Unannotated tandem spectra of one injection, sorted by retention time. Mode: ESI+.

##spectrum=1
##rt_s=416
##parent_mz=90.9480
55.9346;128
57.9351;106
59.9972;49
72.9373;999
90.9480;636
END

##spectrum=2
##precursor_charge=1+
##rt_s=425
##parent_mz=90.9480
55.0348;60
55.9346;110
57.9350;71
72.9373;999
90.9479;780
END

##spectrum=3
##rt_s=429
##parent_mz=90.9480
55.9345;171
57.9349;86
72.9373;999
80.9091;57
90.9479;745
END

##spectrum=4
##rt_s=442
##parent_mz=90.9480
55.9346;140
57.9349;82
72.9373;999
78.9346;57
90.9479;834
END

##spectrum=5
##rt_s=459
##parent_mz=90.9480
55.9346;100
57.9351;96
72.9373;999
90.9479;657
END

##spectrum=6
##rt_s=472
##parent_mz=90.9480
55.9347;127
57.9350;158
58.9429;70
72.9373;999
90.9479;938
END

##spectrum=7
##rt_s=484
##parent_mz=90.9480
55.9346;128
57.9351;105
58.9429;88
72.9373;999
90.9479;783
END

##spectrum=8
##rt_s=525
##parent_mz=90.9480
55.9346;171
57.9350;87
59.9775;57
72.9373;999
90.9479;840
END

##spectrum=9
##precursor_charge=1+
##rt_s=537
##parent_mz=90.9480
55.9346;170
57.9351;108
72.9373;999
90.9479;770
END

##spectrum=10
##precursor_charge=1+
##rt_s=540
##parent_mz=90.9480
55.9347;109
57.9350;128
72.9373;999
88.0409;58
90.9479;845
END

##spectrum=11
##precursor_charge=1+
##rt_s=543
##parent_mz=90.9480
55.9345;129
62.9879;54
72.9373;999
90.9479;818
END

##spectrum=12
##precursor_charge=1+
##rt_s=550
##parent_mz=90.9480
55.9346;149
57.9350;79
72.9373;999
90.9478;771
END

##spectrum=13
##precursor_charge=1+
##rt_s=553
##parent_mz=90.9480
55.9346;160
57.9350;86
72.9373;999
90.9479;905
END

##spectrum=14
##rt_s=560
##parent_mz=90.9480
55.9346;196
57.9350;115
58.9429;73
72.9374;999
90.9479;874
END

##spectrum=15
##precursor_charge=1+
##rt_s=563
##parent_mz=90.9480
55.9346;126
57.9350;117
72.9374;999
80.0517;52
90.9479;591
END

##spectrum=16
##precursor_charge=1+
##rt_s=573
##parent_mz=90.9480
57.9350;164
58.9428;105
72.9374;999
90.9479;773
END

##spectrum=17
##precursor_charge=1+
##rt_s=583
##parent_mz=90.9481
55.0684;57
55.9346;162
57.9350;121
72.9374;999
90.9479;710
END

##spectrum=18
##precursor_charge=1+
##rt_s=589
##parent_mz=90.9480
55.9347;129
57.9350;64
58.9428;71
72.9374;999
90.9479;879
END

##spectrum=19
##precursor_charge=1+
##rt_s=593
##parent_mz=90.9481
55.9347;74
57.9350;142
58.9429;84
72.9374;999
90.9480;840
END

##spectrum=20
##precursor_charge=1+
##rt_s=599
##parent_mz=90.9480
55.9346;112
57.9350;89
59.9013;61
72.9373;999
90.9479;794
END

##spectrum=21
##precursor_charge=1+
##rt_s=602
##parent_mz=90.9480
55.9346;175
57.9351;106
58.9429;65
72.9374;999
90.9479;788
END

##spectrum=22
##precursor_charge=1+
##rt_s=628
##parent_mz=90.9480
55.9346;81
57.9350;128
69.0856;62
72.9374;999
90.9479;689
END

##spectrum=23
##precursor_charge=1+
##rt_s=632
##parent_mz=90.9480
55.9346;119
57.9350;97
58.0084;59
72.9373;999
90.9479;702
END

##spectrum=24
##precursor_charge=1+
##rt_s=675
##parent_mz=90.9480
55.0251;56
55.9346;108
57.9351;82
72.9373;999
90.9479;764
END

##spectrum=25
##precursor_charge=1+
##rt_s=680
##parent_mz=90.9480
55.9347;125
57.9350;62
58.9428;63
72.9373;999
90.9480;699
END

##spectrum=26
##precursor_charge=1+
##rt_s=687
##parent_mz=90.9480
55.9346;166
57.9351;97
58.9428;124
72.9374;999
90.9479;734
END

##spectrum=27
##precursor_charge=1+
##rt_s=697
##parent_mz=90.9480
55.9346;156
57.9350;113
58.9429;100
72.9373;999
90.9479;657
END

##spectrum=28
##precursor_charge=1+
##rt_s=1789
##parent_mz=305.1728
58.0653;109
60.9719;51
87.0113;59
91.0545;69
95.0854;83
174.9135;54
185.1328;67
185.9453;62
229.0555;62
287.1996;64
290.9471;63
305.1729;999
END

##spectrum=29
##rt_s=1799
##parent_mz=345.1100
60.0809;36
81.0701;31
83.0855;21
95.0856;28
99.9987;21
105.0695;20
107.0859;21
115.1153;20
121.1009;22
135.0807;63
180.9318;21
193.1223;29
236.8121;24
275.1173;20
301.1770;58
330.1723;23
345.1098;999
END

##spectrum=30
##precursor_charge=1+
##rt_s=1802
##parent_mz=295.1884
57.0701;106
67.0544;60
69.0701;96
71.9681;44
81.0701;134
83.0857;72
85.0285;45
91.0543;58
93.0702;107
95.0857;154
97.1012;51
105.0700;96
107.0858;76
109.1013;71
119.0857;91
121.1017;52
123.8344;47
129.1150;42
133.1012;112
135.1169;47
140.9601;42
152.8440;42
175.1118;49
193.1231;45
209.9181;49
221.1173;68
235.1703;43
245.2268;46
295.1884;999
END

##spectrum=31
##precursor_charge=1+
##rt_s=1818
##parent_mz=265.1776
55.0544;134
60.9529;65
69.0701;58
74.9903;56
79.0547;67
81.0700;147
93.0700;135
95.0862;126
105.0700;107
107.0857;107
121.1013;58
135.1172;68
169.1341;91
191.0587;56
265.1776;999
END

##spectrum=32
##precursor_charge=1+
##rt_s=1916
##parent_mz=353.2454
69.0701;98
81.0700;123
97.1014;95
112.0696;87
121.0629;88
131.0803;80
158.9088;81
186.0975;92
246.9753;103
307.1949;121
325.2059;146
353.2451;999
END

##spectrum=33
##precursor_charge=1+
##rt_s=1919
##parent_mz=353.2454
67.0544;53
77.0086;84
79.0543;49
93.0703;58
95.0189;77
105.0701;58
107.0855;54
140.8142;55
223.1400;67
229.0913;66
282.8386;62
353.2446;999
END

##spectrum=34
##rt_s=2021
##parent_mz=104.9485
56.9424;44
57.9350;44
59.0685;999
72.9374;229
77.0791;51
90.9479;202
91.0563;84
END

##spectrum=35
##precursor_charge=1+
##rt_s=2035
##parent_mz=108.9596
60.9867;358
62.9825;39
67.0546;39
76.9282;131
78.9973;377
80.9930;112
88.9930;39
93.0130;84
95.0087;34
97.0078;999
99.0035;867
END

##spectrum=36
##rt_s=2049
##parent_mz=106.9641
57.9350;87
59.9305;37
60.9383;42
60.9867;156
61.0842;118
74.9311;96
78.9972;300
81.0891;30
93.0130;92
97.0078;999
END

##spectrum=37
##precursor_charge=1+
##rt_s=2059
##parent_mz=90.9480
55.9346;157
57.9349;72
58.9428;66
72.9373;999
90.9479;826
END

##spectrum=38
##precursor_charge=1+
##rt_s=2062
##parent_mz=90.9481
55.9346;170
57.9350;53
58.9428;43
72.9373;999
90.9479;708
END

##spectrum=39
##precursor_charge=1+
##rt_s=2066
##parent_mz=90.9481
55.9346;170
57.9350;46
58.9429;40
72.9373;999
90.9479;814
END

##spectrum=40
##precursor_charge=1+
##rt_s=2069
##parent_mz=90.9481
55.9346;161
57.9350;42
72.9373;999
90.9479;714
END

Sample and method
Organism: Mus musculus
Acquired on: Orbitrap ID-X
Preparation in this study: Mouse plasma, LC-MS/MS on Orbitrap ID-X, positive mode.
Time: 1 h
Material: plasma
Treatment: Bothrops atrox venom
Method: positive mode, Orbitrap ID-X
Data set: Snake Metabolomics bothrops Daboia
